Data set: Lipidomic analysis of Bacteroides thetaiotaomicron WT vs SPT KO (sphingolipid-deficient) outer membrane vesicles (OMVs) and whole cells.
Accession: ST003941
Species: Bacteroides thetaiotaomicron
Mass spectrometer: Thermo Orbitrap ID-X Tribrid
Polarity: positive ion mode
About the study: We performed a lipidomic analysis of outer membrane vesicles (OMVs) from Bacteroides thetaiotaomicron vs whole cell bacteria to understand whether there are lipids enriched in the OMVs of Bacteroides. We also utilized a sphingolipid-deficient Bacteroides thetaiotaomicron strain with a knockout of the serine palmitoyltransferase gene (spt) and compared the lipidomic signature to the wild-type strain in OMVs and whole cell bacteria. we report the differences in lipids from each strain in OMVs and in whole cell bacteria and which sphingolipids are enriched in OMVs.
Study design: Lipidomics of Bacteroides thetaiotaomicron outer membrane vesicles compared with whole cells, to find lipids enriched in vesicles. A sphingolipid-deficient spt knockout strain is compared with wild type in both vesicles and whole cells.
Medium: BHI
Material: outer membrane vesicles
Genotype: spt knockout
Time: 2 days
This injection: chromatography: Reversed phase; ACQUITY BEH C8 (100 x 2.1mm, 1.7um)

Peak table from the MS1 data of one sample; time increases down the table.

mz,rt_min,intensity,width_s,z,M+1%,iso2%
377.173,3.71,9.0e4,2,-,-,-
594.312,3.71,7.9e4,2,-,-,-
262.123,3.71,6.8e4,2,-,-,-
752.370,3.72,1.3e5,3,1,38,-
337.180,3.72,1.0e5,2,-,-,-
236.201,3.72,8.9e4,2,-,-,-
668.422,3.72,5.7e4,2,-,-,-
450.270,3.72,1.2e5,3,-,-,-
299.162,3.73,2.2e5,2,-,-,-
338.909,3.73,2.2e5,32,-,-,-
339.155,3.73,2.0e5,2,-,-,-
502.280,3.73,1.7e5,2,-,-,-
666.333,3.73,1.5e5,2,-,-,-
365.164,3.73,1.5e5,2,-,-,-
286.274,3.73,1.4e5,2,-,-,-
469.112,3.73,1.4e5,2,-,-,-
680.349,3.73,1.3e5,3,-,-,-
987.404,3.73,1.2e5,2,-,-,-
238.144,3.73,1.2e5,2,-,-,-
288.922,3.73,1.0e5,16,-,-,-
502.193,3.73,9.9e4,5,-,-,-
258.206,3.73,9.0e4,3,-,-,-
235.169,3.73,8.4e4,3,-,-,-
237.185,3.73,7.3e4,4,-,-,-
485.857,3.73,7.0e4,2,-,-,-
556.406,3.73,6.9e4,3,-,-,-
237.164,3.73,6.8e4,2,-,-,-
588.396,3.73,6.0e4,3,-,-,-
279.123,3.74,3.3e5,2,-,-,-
277.107,3.74,3.2e5,2,-,-,-
867.371,3.74,2.7e5,1,-,-,-
310.936,3.74,2.1e5,56,-,-,-
572.401,3.74,2.0e5,2,-,-,-
514.317,3.74,2.0e5,2,-,-,-
544.363,3.74,1.5e5,2,-,-,-
324.893,3.74,1.3e5,3,-,-,-
224.128,3.74,1.3e5,103,-,-,-
429.281,3.74,1.2e5,2,-,-,-
478.301,3.74,1.2e5,4,-,-,-
257.099,3.74,1.1e5,3,-,-,-
378.924,3.74,1.0e5,2,-,-,-
293.211,3.74,8.7e4,2,-,-,-
273.206,3.74,2.2e5,2,-,-,-
370.332,3.74,1.9e5,3,-,-,-
484.260,3.74,1.9e5,4,-,-,-
364.908,3.74,1.4e5,2,-,-,-
256.264,3.74,1.3e5,3,-,-,-
227.162,3.74,1.2e5,2,-,-,-
443.264,3.74,1.1e5,4,-,-,-
371.335,3.74,1.1e5,3,-,-,-
412.328,3.74,1.1e5,2,-,-,-
263.201,3.74,9.5e4,3,-,-,-
263.128,3.74,9.5e4,2,-,-,-
241.180,3.74,9.4e4,2,-,-,-
706.328,3.74,9.1e4,3,-,-,-
248.966,3.74,5.9e4,33,-,-,-
256.965,3.74,5.8e4,3,-,-,-
466.176,3.75,2.7e5,2,-,-,-
910.428,3.75,2.0e5,2,-,-,-
406.353,3.75,1.8e5,2,1,28,-
552.447,3.75,1.4e5,2,-,-,-
349.094,3.75,1.3e5,5,-,-,-
267.157,3.75,1.1e5,2,-,-,-
608.328,3.75,8.3e4,2,-,-,-
298.274,3.75,7.5e4,3,-,-,-
265.180,3.75,6.8e4,3,-,-,-
259.190,3.75,6.3e4,2,-,-,-
585.252,3.75,1.5e5,2,-,-,-
256.300,3.75,1.1e5,2,-,-,-
596.474,3.75,1.0e5,2,-,-,-
362.327,3.75,8.7e4,2,-,-,-
451.165,3.75,6.5e4,2,-,-,-
357.204,3.75,5.8e4,4,-,-,-
450.379,3.76,3.2e5,2,1,26,-
580.297,3.76,1.0e5,2,-,-,-
640.500,3.76,9.1e4,2,-,-,-
684.526,3.76,8.8e4,2,-,-,-
838.407,3.76,8.1e4,2,1,48,-
335.221,3.76,5.8e4,3,-,-,-
341.196,3.76,5.3e4,3,-,-,-
225.149,3.77,2.2e5,4,1,15,-
243.159,3.77,1.8e5,4,-,-,-
362.233,3.77,1.4e5,2,1,22,-
265.141,3.77,1.2e5,5,-,-,-
309.170,3.77,9.9e4,2,-,-,-
253.180,3.77,9.4e4,2,-,-,-
396.296,3.77,8.4e4,2,-,-,-
371.076,3.77,7.8e4,4,-,-,-
287.123,3.77,7.6e4,4,-,-,-
313.132,3.77,6.2e4,4,-,-,-
417.319,3.77,5.7e4,2,-,-,-
461.345,3.77,5.2e4,3,-,-,-
432.368,3.77,3.1e5,3,1,26,-
295.227,3.77,2.9e5,2,-,-,-
582.458,3.77,2.8e5,2,1,31,-
381.225,3.77,2.0e5,4,1,20,-
313.237,3.77,1.2e5,5,-,-,-
766.386,3.77,7.0e4,2,-,-,-
368.301,3.77,6.9e4,3,-,-,-
475.034,3.77,6.2e4,3,-,-,-
